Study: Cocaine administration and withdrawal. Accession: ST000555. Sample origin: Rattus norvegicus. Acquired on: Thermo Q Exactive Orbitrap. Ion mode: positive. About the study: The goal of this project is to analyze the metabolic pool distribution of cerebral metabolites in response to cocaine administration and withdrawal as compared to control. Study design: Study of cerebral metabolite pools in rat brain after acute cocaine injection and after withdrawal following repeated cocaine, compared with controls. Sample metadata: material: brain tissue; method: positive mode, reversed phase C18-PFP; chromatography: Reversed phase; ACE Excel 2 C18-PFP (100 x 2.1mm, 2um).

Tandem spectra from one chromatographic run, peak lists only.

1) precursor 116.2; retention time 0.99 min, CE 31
> 70.1 <1000>
> 71.2 <124>
> 72.3 <83>
> 88.1 <41>

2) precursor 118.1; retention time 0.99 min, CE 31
> 72.1 <1000>

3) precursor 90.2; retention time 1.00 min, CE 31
> 61.4 <286>
> 62.1 <599>
> 72.1 <1000>
> 73.1 <48>

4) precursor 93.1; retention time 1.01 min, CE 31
> 57.1 <103>
> 75.0 <1000>

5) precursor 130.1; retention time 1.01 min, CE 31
> 84.1 <1000>
> 112.0 <228>

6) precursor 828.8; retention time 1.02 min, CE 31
> 324.8 <523>
> 405.4 <169>
> 514.8 <1000>
> 641.1 <62>
> 648.7 <139>
> 749.3 <85>
> 802.4 <578>
> 809.5 <249>
> 810.9 <512>

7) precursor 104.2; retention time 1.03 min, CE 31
> 62.1 <1000>
> 86.1 <796>
> 87.1 <143>

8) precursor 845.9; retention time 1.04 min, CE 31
> 289.0 <45>
> 324.7 <115>
> 418.2 <91>
> 486.4 <341>
> 487.1 <110>
> 505.1 <145>
> 522.4 <64>
> 544.7 <86>
> 612.7 <175>
> 624.2 <64>
> 648.5 <1000>
> 666.4 <51>
> 667.2 <337>
> 671.5 <88>
> 763.2 <143>
> 809.6 <357>
> 811.3 <400>
> 826.5 <150>
> 828.6 <712>

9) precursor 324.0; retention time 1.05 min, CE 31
> 112.1 <1000>

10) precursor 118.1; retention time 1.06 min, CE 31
> 72.2 <1000>

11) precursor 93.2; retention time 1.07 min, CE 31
> 57.2 <147>
> 75.1 <1000>

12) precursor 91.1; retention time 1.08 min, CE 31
> 61.7 <55>
> 63.3 <89>
> 72.2 <44>
> 73.1 <1000>
